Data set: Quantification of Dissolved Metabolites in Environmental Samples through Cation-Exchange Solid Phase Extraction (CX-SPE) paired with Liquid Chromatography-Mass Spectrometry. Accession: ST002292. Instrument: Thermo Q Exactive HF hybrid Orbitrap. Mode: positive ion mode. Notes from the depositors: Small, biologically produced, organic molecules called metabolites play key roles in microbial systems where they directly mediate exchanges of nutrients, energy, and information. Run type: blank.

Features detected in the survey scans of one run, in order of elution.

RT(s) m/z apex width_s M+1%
30 82.049 1.4e4 7 -
32 101.116 2.2e4 8 -
32 149.117 2.1e4 14 -
32 230.118 1.9e4 14 -
32 401.248 4.2e4 38 -
32 179.064 3.0e4 82 -
32 192.138 2.8e4 77 -
32 229.199 2.4e4 35 -
32 318.300 2.3e4 75 -
32 299.160 2.2e4 37 -
32 150.128 2.1e4 28 -
32 352.260 2.0e4 9 -
32 170.118 1.9e4 9 -
32 313.143 1.9e4 14 -
32 406.223 1.7e4 9 -
32 220.169 1.7e4 13 -
33 126.077 3.3e4 28 -
33 249.124 2.6e4 79 -
33 251.223 2.4e4 7 -
33 209.129 2.4e4 29 -
33 286.213 2.2e4 9 -
33 166.086 2.0e4 4 -
33 178.986 1.8e4 10 -
33 130.061 1.6e4 31 -
33 294.134 1.6e4 22 -
33 242.285 1.6e4 9 -
34 110.080 2.0e4 37 -
34 245.079 1.8e4 19 -
34 410.184 1.7e4 8 -
34 170.129 1.6e4 18 -
34 245.096 1.6e4 7 -
34 251.985 1.5e4 12 -
35 229.118 3.6e4 82 -
35 126.086 3.4e4 76 -
35 353.207 3.4e4 126 -
35 474.144 2.6e4 12 -
35 391.190 2.4e4 47 -
35 403.234 2.3e4 20 -
35 297.192 2.1e4 7 -
35 226.211 2.0e4 19 -
35 191.129 2.0e4 8 -
35 286.184 1.6e4 6 -
36 181.097 2.3e4 62 -
36 219.047 1.8e4 9 -
36 304.176 1.7e4 12 -
36 184.181 1.6e4 7 -
36 170.027 1.6e4 8 -
37 177.113 1.7e4 18 -
38 449.338 3.6e4 84 -
38 506.040 2.3e4 64 -
38 246.134 2.0e4 18 -
38 410.374 2.0e4 6 -
39 313.996 4.7e4 138 -
39 220.133 2.4e4 40 -
39 314.018 2.4e4 48 -
39 227.371 2.4e4 5 -
39 207.124 2.2e4 11 -
39 179.036 2.2e4 17 -
39 493.327 2.1e4 17 -
39 416.215 2.1e4 7 -
39 215.103 2.1e4 33 -
39 115.076 2.0e4 11 -
40 182.190 1.9e4 17 -
40 286.213 1.6e4 7 -
40 216.124 1.6e4 24 -
40 370.234 1.5e4 8 -
41 405.054 6.6e4 247 -
41 315.301 3.0e4 84 -
41 536.165 2.5e4 55 -
41 115.095 1.6e4 11 -
42 105.074 2.4e4 28 -
42 155.107 1.7e4 11 -
43 158.118 1.7e4 18 -
44 331.202 3.0e4 96 -
44 227.364 2.5e4 8 -
44 166.086 2.1e4 12 -
44 61.062 1.7e4 8 -
45 162.009 8.8e4 84 -
45 370.963 5.9e4 79 -
45 412.390 4.1e4 84 -
45 275.278 3.9e4 78 -
45 590.064 2.8e4 67 -
45 261.160 2.1e4 34 -
45 145.097 2.0e4 11 -
45 384.978 1.8e4 15 -
45 156.138 1.8e4 8 -
45 127.062 1.7e4 4 -
45 155.082 1.7e4 10 -
45 461.273 1.7e4 11 -
45 181.109 1.5e4 7 -
45 251.223 1.5e4 7 -
46 120.066 2.0e4 9 -
46 108.045 1.9e4 24 -
47 164.093 2.1e4 10 -
47 101.060 1.7e4 13 -
47 143.154 1.5e4 6 -
48 313.143 1.9e4 12 -
48 352.321 1.9e4 11 -
49 211.294 2.3e4 57 -
49 212.901 2.2e4 54 -
49 95.050 2.1e4 14 -
49 410.374 1.8e4 8 -
50 93.034 2.8e4 101 -
50 113.084 1.6e4 9 -
51 111.081 2.2e4 28 -
51 151.012 1.6e4 10 -
51 88.022 1.5e4 19 -
52 189.114 3.3e4 96 -
52 381.110 2.2e4 10 -
53 292.036 9.6e4 100 -
53 136.022 7.1e4 404 -
53 397.974 5.5e4 86 -
53 396.169 3.7e4 81 -
53 121.076 2.0e4 15 -
53 157.134 1.9e4 26 -
53 421.048 1.8e4 13 -
53 354.336 1.7e4 15 -
53 358.162 1.7e4 9 -
53 138.055 1.5e4 7 -
54 105.045 1.2e5 16 -
54 302.305 3.9e4 85 -
54 461.139 2.6e4 64 -
54 85.040 2.0e4 12 -
54 371.327 2.0e4 15 -
54 161.096 1.9e4 35 -
55 505.121 2.5e4 69 -
55 180.113 2.4e4 41 -
55 177.114 2.2e4 8 -
55 210.185 1.4e4 22 -
56 399.972 3.1e4 73 -
56 512.504 2.8e4 68 -
56 227.183 2.2e4 23 -
56 137.082 1.9e4 42 -
56 242.285 1.9e4 17 -
56 82.945 1.7e4 13 -
56 352.259 1.5e4 9 -
57 227.354 2.3e4 6 -
57 256.264 1.9e4 27 -
57 406.189 1.5e4 7 -
58 139.050 3.5e4 93 -
58 251.223 1.6e4 5 -
59 245.079 2.2e4 22 -
59 493.327 1.8e4 8 -
60 506.206 2.8e4 77 -
60 372.961 2.6e4 77 -
60 207.124 2.3e4 39 -
60 170.118 2.3e4 38 -
60 329.171 2.3e4 8 -
60 150.128 1.8e4 10 -
60 166.087 1.7e4 7 -
60 100.051 1.5e4 9 -
61 503.124 5.9e4 76 -
61 445.667 2.8e4 17 -
61 126.077 2.7e4 11 -
61 252.049 2.6e4 76 -
61 421.233 2.4e4 49 -
61 550.709 2.4e4 37 -
61 281.150 2.4e4 39 -
61 194.129 2.1e4 36 -
61 204.125 1.9e4 8 -
61 217.089 1.7e4 20 -
62 447.160 4.7e4 37 -
62 236.081 3.3e4 83 -
62 227.350 2.3e4 5 -
62 663.453 2.3e4 18 -
62 370.186 1.9e4 5 -
62 475.143 1.8e4 8 -
62 286.201 1.8e4 15 -
62 302.223 1.7e4 12 -
62 158.081 1.7e4 8 -
62 392.192 1.5e4 9 -
62 212.164 1.4e4 12 -
63 163.123 1.7e4 16 -
63 82.053 1.6e4 4 -
63 75.094 1.5e4 9 -
63 105.045 1.1e5 9 -
63 407.050 3.3e4 89 -
63 406.057 2.4e4 26 -
63 219.047 1.7e4 7 -
63 127.050 1.7e4 10 -
63 181.109 1.5e4 24 -
63 147.092 1.4e4 9 -
64 120.056 1.9e4 15 -
64 132.056 1.7e4 10 -
64 209.129 1.5e4 9 -
65 115.051 1.9e4 13 -
65 240.233 1.9e4 24 -
65 105.034 1.4e4 14 -
66 179.118 2.6e4 71 -
66 227.346 2.3e4 5 -
66 169.097 2.3e4 26 -
66 226.211 2.2e4 25 -
66 179.036 2.1e4 8 -
66 308.197 2.0e4 11 -
66 191.129 1.8e4 14 -
66 164.136 1.5e4 7 -
67 131.082 1.6e4 11 -
68 213.094 1.1e5 9 -
68 678.997 2.6e4 52 -
68 246.134 2.1e4 24 -
68 314.018 2.1e4 10 -
68 354.337 2.0e4 7 -
69 131.163 2.7e4 91 -
69 61.062 2.0e4 29 -
69 294.134 1.5e4 6 -
69 228.215 1.4e4 11 -
70 105.045 1.2e5 9 -
70 458.025 3.9e4 73 -
70 399.347 2.6e4 10 -
70 314.179 2.3e4 18 -
70 410.184 2.0e4 21 -
70 71.050 1.7e4 9 -
70 165.139 1.6e4 8 -
70 245.079 1.4e4 8 -
71 229.199 3.1e4 40 -
71 319.055 3.0e4 20 -
71 397.398 1.8e4 6 -
71 88.022 1.7e4 7 -
71 124.112 1.5e4 11 -
72 154.086 2.0e4 30 -
72 67.030 1.8e4 14 -
72 108.056 1.8e4 13 -
72 230.118 1.7e4 13 -
74 126.077 3.8e4 76 -
74 371.092 3.5e4 121 -
74 220.169 2.0e4 13 -
74 344.228 1.8e4 18 -
74 149.060 1.8e4 22 -
74 352.260 1.7e4 18 -
74 251.223 1.4e4 10 -
75 420.121 9.3e4 72 -
75 89.060 1.6e4 26 -
75 164.118 1.6e4 7 -
75 216.067 1.6e4 9 -
75 115.095 1.6e4 8 -
75 388.254 1.5e4 11 -
76 416.021 2.9e4 24 -
76 226.122 2.6e4 58 -
76 227.337 2.3e4 8 -
76 215.103 2.2e4 7 -
76 410.375 2.0e4 17 -
76 283.166 1.8e4 15 -
76 362.067 1.8e4 8 -
76 166.086 1.8e4 20 -
76 370.186 1.8e4 10 -
76 144.081 1.7e4 5 -
76 164.136 1.6e4 6 -
76 170.129 1.5e4 9 -
76 210.185 1.5e4 8 -
77 227.212 9.7e4 416 -
77 353.936 9.6e4 76 -
77 316.321 1.8e4 7 -
77 371.327 1.8e4 7 -
77 261.121 1.7e4 13 -
77 180.109 1.3e4 7 -
78 413.988 8.6e4 76 -
78 456.027 8.4e4 68 -
78 340.123 2.7e4 7 -
78 244.264 2.6e4 72 -
78 474.144 2.3e4 39 -
78 141.114 2.1e4 39 -
78 445.667 2.1e4 9 -
78 354.337 2.0e4 8 -
78 352.321 1.9e4 12 -
78 179.036 1.8e4 6 -
78 308.197 1.8e4 7 -
78 82.946 1.8e4 8 -
78 185.129 1.5e4 8 -
78 82.053 2.2e4 15 -
78 96.058 2.1e4 54 -
78 111.081 1.8e4 20 -
78 100.051 1.7e4 10 -
78 384.978 1.6e4 16 -
78 164.093 1.3e4 9 -
79 150.113 2.7e4 50 -
79 411.260 2.6e4 46 -
79 261.160 1.9e4 16 -
79 135.102 1.6e4 7 -
80 85.040 2.0e4 19 -
80 294.134 1.8e4 10 -
80 218.211 1.7e4 12 -
80 421.048 1.7e4 18 -
80 158.118 1.5e4 7 -
81 227.184 2.1e4 13 -
81 345.181 2.0e4 44 -
81 137.071 2.0e4 18 -
81 91.042 1.8e4 8 -
82 680.481 8.4e4 6 43
82 708.512 6.7e4 8 59
82 628.195 4.6e4 7 53
82 536.166 4.3e4 14 -
82 440.153 4.1e4 8 -
82 239.149 2.4e4 76 -
82 453.148 2.4e4 6 -
82 317.171 2.2e4 8 -
82 132.056 1.9e4 14 -
82 209.013 1.7e4 13 -
82 288.207 1.6e4 21 -
83 96.056 8.3e4 11 -
83 356.132 7.5e4 10 27
83 663.453 6.3e4 9 36
83 554.176 5.2e4 7 -
83 120.056 5.0e4 11 -
83 120.081 3.6e4 21 -
83 702.213 3.2e4 5 -
83 578.274 3.0e4 96 -
83 446.109 2.6e4 7 -
83 220.170 2.3e4 17 -
83 217.089 2.2e4 7 -
83 75.094 1.8e4 8 -
83 158.081 1.8e4 14 -
83 246.134 1.7e4 6 -
84 112.062 6.8e4 8 -
84 144.081 3.7e4 10 -
84 382.201 2.6e4 52 -
85 245.096 2.0e4 23 -
86 243.159 6.0e4 6 -
86 301.212 4.9e4 6 -
86 311.164 4.6e4 9 -
86 356.222 4.1e4 7 -
86 342.116 2.9e4 7 -
86 182.190 2.4e4 10 -
86 388.197 1.7e4 11 -
87 236.165 1.1e5 7 -
87 288.217 3.2e4 5 -
87 308.128 2.9e4 6 -
87 293.153 2.3e4 7 -
87 70.041 2.1e4 5 -
87 364.212 1.9e4 9 -
87 326.085 1.7e4 6 -
88 295.133 3.7e4 12 -
88 330.264 2.8e4 6 -
88 284.222 2.6e4 7 -
89 341.186 1.2e5 7 26
89 239.106 9.1e4 5 -
89 269.175 3.2e4 6 -
89 297.149 3.0e4 8 -
89 342.206 2.9e4 6 -
89 139.098 2.3e4 22 -
89 161.096 2.3e4 29 -
89 140.143 2.2e4 7 -
89 399.347 2.1e4 13 -
89 363.192 2.0e4 7 -
89 343.259 2.0e4 4 -
89 255.207 1.9e4 32 -
90 328.223 1.0e5 7 -
90 283.165 7.4e4 7 -
90 141.030 5.0e4 7 -
90 422.142 4.7e4 10 -
90 305.115 4.0e4 7 -
90 269.211 3.8e4 7 -
90 309.149 3.8e4 6 -
90 312.160 3.2e4 12 -
90 315.159 2.9e4 9 -
90 326.175 2.9e4 5 -
90 358.201 2.5e4 10 -
90 267.196 2.4e4 6 -
90 140.107 2.2e4 8 -
91 300.159 8.2e4 10 -
91 281.117 5.0e4 18 -
91 277.199 4.8e4 162 -
91 278.118 4.2e4 7 -
91 279.138 3.7e4 7 -
91 287.164 3.6e4 8 -
91 263.107 3.3e4 5 -
91 253.180 2.6e4 5 -
91 344.186 2.4e4 10 -
91 356.187 2.4e4 7 -
91 388.212 2.2e4 11 -
91 421.233 2.1e4 12 -
92 396.241 2.6e4 6 -
93 195.138 8.2e4 10 -
93 277.084 5.7e4 7 -
93 277.141 3.4e4 7 -
93 275.164 3.2e4 7 -
93 151.148 2.8e4 4 -
93 193.159 2.4e4 8 -
93 276.102 2.4e4 8 -
93 365.207 1.1e5 427 -
93 322.051 6.0e4 7 -
93 314.212 4.3e4 13 -
93 246.149 4.0e4 32 -
93 258.206 3.9e4 8 -
93 261.149 3.8e4 12 -
93 239.164 3.8e4 11 -
93 314.176 3.1e4 12 -
93 269.117 2.9e4 9 -
93 332.186 2.7e4 17 -
93 105.074 2.6e4 8 -
93 316.155 2.4e4 7 -
93 134.118 2.1e4 9 -
94 339.621 8.1e4 57 -
94 318.170 5.9e4 43 -
94 297.162 5.5e4 17 -
94 259.148 5.5e4 12 -
94 247.165 4.5e4 15 -
94 257.165 4.0e4 91 -
94 293.196 3.7e4 12 -
94 247.133 3.6e4 7 -
94 273.148 3.6e4 20 -
